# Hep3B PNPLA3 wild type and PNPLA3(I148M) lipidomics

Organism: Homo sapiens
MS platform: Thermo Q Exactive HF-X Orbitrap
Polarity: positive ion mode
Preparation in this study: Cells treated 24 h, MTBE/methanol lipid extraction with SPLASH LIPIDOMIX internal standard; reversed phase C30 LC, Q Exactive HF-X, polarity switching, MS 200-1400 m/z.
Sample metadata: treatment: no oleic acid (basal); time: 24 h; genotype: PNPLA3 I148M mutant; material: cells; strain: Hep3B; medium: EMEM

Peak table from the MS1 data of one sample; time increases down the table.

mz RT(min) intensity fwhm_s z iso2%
577.5185 22.35 4.7e6 5 - -
657.5926 22.35 3.5e6 188 - -
989.8078 22.35 2.0e6 7 - -
990.0231 22.35 1.9e6 4 - -
979.9022 22.35 1.3e6 8 - -
998.0762 22.35 1.1e6 9 1 -
1040.9543 22.37 6.2e6 10 - -
1641.5421 22.37 2.6e6 7 1 66
579.5341 22.37 1.2e6 4 - -
438.3788 22.37 9.5e5 193 - -
779.6670 22.37 9.0e5 4 - -
1006.8605 22.37 8.6e5 12 - -
708.6088 22.37 7.6e5 179 - -
1646.4959 22.37 7.5e5 5 - -
825.7729 22.37 6.9e5 25 - -
1745.6015 22.37 6.8e5 4 1 -
689.6434 22.38 7.2e6 11 1 13
1427.3278 22.38 3.5e6 5 1 54
383.3668 22.38 2.7e6 6 1 -
551.5031 22.38 2.1e6 6 1 -
1363.2952 22.38 1.3e6 7 1 67
1021.9631 22.38 1.1e6 4 1 -
662.6160 22.38 9.9e5 4 - -
1648.5019 22.38 6.9e5 5 - -
724.5136 22.38 6.7e5 22 - -
745.6562 22.40 8.4e6 205 - -
1306.2373 22.40 5.8e6 5 1 44
800.7273 22.40 4.5e6 5 1 22
419.3151 22.40 3.2e6 48 - -
1328.2174 22.40 3.0e6 5 1 42
1615.5252 22.40 2.5e6 7 1 73
243.2106 22.40 2.0e6 4 - -
658.5961 22.40 1.9e6 186 - -
287.2729 22.40 1.6e6 4 - -
214.3636 22.40 1.4e6 14 - -
257.2261 22.40 1.4e6 4 - -
1027.9099 22.40 1.2e6 23 1 -
259.2419 22.40 1.1e6 4 - -
713.6549 22.40 1.1e6 191 - -
247.2417 22.40 9.0e5 4 - -
229.1948 22.40 8.9e5 4 - -
452.3942 22.40 8.9e5 67 - -
954.2367 22.40 8.5e5 11 - -
219.6497 22.40 8.5e5 4 - -
737.6950 22.40 7.2e5 4 - -
219.7612 22.40 7.1e5 4 - -
367.2853 22.40 6.7e5 4 - -
371.4343 22.40 6.3e5 4 - -
1980.8359 22.41 1.5e6 5 1 -
1454.3467 22.41 7.7e5 8 - -
603.5343 22.43 1.7e6 5 1 -
1012.9255 22.44 4.8e6 5 1 -
878.8143 22.44 1.4e6 53 - -
902.8167 22.44 1.1e6 27 - -
584.4731 22.44 1.1e6 192 - -
904.8308 22.44 9.7e5 19 1 -
1620.4805 22.44 8.7e5 5 1 85
577.5184 22.46 5.7e6 5 1 -
1933.8029 22.46 2.7e6 5 1 -
963.8224 22.46 9.5e5 5 - -
1006.9562 22.46 6.5e5 16 - -
1907.7885 22.47 6.5e6 5 1 94
983.8348 22.47 4.7e6 4 1 31
760.5833 22.47 1.1e6 191 - -
1913.7469 22.47 1.0e6 4 1 -
240.7228 22.47 9.5e5 6 - -
1075.0357 22.47 7.0e5 5 - -
240.7300 22.47 6.2e5 11 - -
663.6279 22.49 7.5e6 8 1 -
1066.9719 22.49 2.3e6 12 1 -
971.6994 22.49 2.1e6 6 - -
955.2286 22.49 1.4e6 9 - -
972.7169 22.49 1.3e6 7 - -
760.6716 22.49 1.1e6 30 - -
1881.7710 22.50 3.4e6 4 1 91
906.8847 22.50 7.7e5 4 - -
1887.7324 22.50 6.4e5 4 - -
992.9203 22.52 4.5e6 5 1 23
957.8242 22.52 3.5e6 5 1 25
551.5032 22.52 3.2e6 5 1 -
1855.7587 22.52 1.7e6 4 1 92
1629.5437 22.52 1.1e6 4 1 -
937.7874 22.52 9.0e5 4 - -
937.9848 22.52 8.6e5 4 - -
710.6815 22.52 6.6e5 4 - -
928.5725 22.53 9.7e5 4 - -
945.3301 22.53 8.8e5 4 - -
549.4860 22.53 7.2e5 7 - -
826.7426 22.55 4.0e6 5 1 23
1007.8982 22.55 1.9e6 12 - -
1058.9671 22.55 7.0e5 11 1 -
1023.8718 22.55 6.8e5 10 - -
1052.9600 22.56 8.5e5 5 1 -
1283.0695 22.61 1.7e6 5 1 40
998.8936 22.62 1.5e6 4 1 53
546.2850 22.62 7.8e5 179 - -
1008.9006 22.64 1.3e6 12 1 -
1483.3905 22.67 2.4e6 5 1 71
1417.3434 22.67 7.4e5 5 1 60
946.9155 22.67 7.0e5 11 - -
